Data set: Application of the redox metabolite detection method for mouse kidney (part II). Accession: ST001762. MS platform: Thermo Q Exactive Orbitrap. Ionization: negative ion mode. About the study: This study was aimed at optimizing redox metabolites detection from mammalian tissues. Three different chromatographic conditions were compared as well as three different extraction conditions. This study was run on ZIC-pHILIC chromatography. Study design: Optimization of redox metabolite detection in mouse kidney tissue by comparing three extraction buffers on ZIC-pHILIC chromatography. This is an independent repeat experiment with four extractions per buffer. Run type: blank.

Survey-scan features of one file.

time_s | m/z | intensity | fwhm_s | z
1194 | 340.898 | 2.4e4 | 21 | -
1196 | 456.835 | 5.3e4 | 35 | -
1196 | 441.846 | 4.9e4 | 3 | -
1196 | 472.853 | 3.4e4 | 4 | -
1196 | 452.838 | 3.0e4 | 11 | -
1196 | 151.076 | 2.7e4 | 15 | -
1196 | 280.905 | 2.5e4 | 5 | -
1197 | 109.041 | 4.3e4 | 7 | -
1197 | 362.869 | 2.6e4 | 4 | -
1197 | 628.772 | 2.6e4 | 4 | -
1199 | 588.789 | 4.5e4 | 6 | -
1199 | 155.071 | 4.4e4 | 65 | -
1199 | 582.784 | 4.0e4 | 6 | -
1199 | 361.865 | 3.8e4 | 4 | -
1199 | 290.888 | 3.3e4 | 7 | -
1199 | 221.182 | 3.1e4 | 15 | -
1199 | 450.818 | 3.0e4 | 12 | -
1199 | 449.834 | 3.0e4 | 16 | -
1199 | 570.779 | 3.0e4 | 3 | -
1199 | 111.009 | 2.9e4 | 7 | -
1199 | 461.842 | 2.9e4 | 7 | -
1199 | 457.818 | 2.7e4 | 4 | -
1199 | 111.045 | 2.5e4 | 7 | -
1199 | 518.812 | 2.4e4 | 4 | -
1200 | 426.856 | 5.6e4 | 12 | -
1200 | 342.873 | 5.4e4 | 45 | -
1200 | 322.893 | 3.8e4 | 12 | -
1200 | 446.826 | 3.6e4 | 4 | -
1200 | 437.826 | 3.2e4 | 2 | -
1200 | 157.051 | 2.9e4 | 6 | -
1200 | 416.854 | 2.4e4 | 12 | -
1202 | 135.030 | 4.4e4 | 11 | -
1202 | 213.186 | 3.4e4 | 9 | -
1202 | 102.990 | 2.9e4 | 10 | -
1202 | 389.364 | 2.9e4 | 4 | -
1202 | 141.056 | 2.8e4 | 22 | -
1203 | 258.909 | 4.2e4 | 9 | -
1203 | 127.040 | 4.1e4 | 50 | -
1203 | 179.056 | 3.2e4 | 9 | -
1203 | 285.902 | 2.8e4 | 9 | -
1203 | 284.867 | 2.7e4 | 15 | -
1205 | 352.869 | 3.3e4 | 19 | -
1206 | 169.087 | 4.9e4 | 57 | -
1206 | 253.217 | 2.8e4 | 5 | -
1206 | 401.858 | 2.7e4 | 5 | -
1208 | 121.041 | 3.5e4 | 22 | -
1208 | 319.885 | 3.5e4 | 5 | -
1208 | 85.012 | 3.3e4 | 9 | -
1208 | 246.942 | 3.2e4 | 8 | -
1208 | 128.997 | 3.0e4 | 9 | -
1208 | 113.036 | 2.9e4 | 9 | -
1208 | 393.843 | 2.9e4 | 5 | -
1208 | 362.867 | 2.6e4 | 5 | -
1208 | 92.025 | 2.5e4 | 9 | -
1209 | 280.207 | 2.7e4 | 18 | -
1211 | 300.894 | 3.1e4 | 6 | -
1211 | 126.092 | 2.6e4 | 7 | -
1212 | 137.024 | 3.4e4 | 10 | -
1212 | 396.848 | 2.9e4 | 6 | -
1212 | 159.066 | 2.9e4 | 13 | -
1212 | 172.142 | 2.8e4 | 15 | -
1212 | 125.061 | 2.6e4 | 9 | -
1212 | 258.909 | 2.4e4 | 3 | -
1214 | 106.041 | 5.7e4 | 9 | -
1214 | 449.831 | 4.6e4 | 6 | -
1214 | 86.025 | 3.6e4 | 7 | -
1214 | 111.009 | 3.4e4 | 15 | -
1214 | 377.860 | 2.8e4 | 6 | -
1214 | 274.880 | 2.6e4 | 4 | -
1214 | 74.025 | 2.4e4 | 16 | -
1215 | 343.871 | 3.8e4 | 9 | -
1215 | 196.910 | 3.1e4 | 12 | -
1215 | 339.871 | 2.5e4 | 5 | -
1217 | 113.024 | 3.4e4 | 8 | -
1217 | 194.940 | 3.2e4 | 15 | -
1217 | 208.954 | 3.1e4 | 6 | -
1217 | 341.869 | 2.8e4 | 12 | -
1217 | 359.867 | 2.4e4 | 6 | -
1218 | 200.174 | 3.5e4 | 17 | -
1218 | 476.818 | 2.7e4 | 12 | -
1218 | 160.965 | 2.6e4 | 11 | -
1218 | 276.926 | 2.5e4 | 9 | -
1218 | 356.875 | 2.5e4 | 6 | -
1218 | 432.817 | 2.5e4 | 6 | -
1218 | 197.958 | 2.5e4 | 20 | -
1218 | 118.933 | 2.4e4 | 20 | -
1218 | 436.827 | 2.4e4 | 5 | -
1220 | 131.071 | 3.7e4 | 18 | -
1220 | 234.933 | 3.5e4 | 8 | -
1220 | 111.045 | 3.2e4 | 21 | -
1220 | 199.098 | 3.0e4 | 29 | -
1221 | 141.056 | 3.0e4 | 11 | -
1221 | 178.975 | 2.6e4 | 18 | -
1221 | 179.056 | 2.4e4 | 11 | -
1223 | 96.985 | 3.4e4 | 51 | -
1223 | 103.999 | 3.4e4 | 18 | -
1223 | 247.912 | 2.9e4 | 4 | -
1223 | 182.010 | 2.7e4 | 23 | -
1224 | 105.989 | 3.1e4 | 9 | -
1224 | 415.847 | 2.5e4 | 5 | -
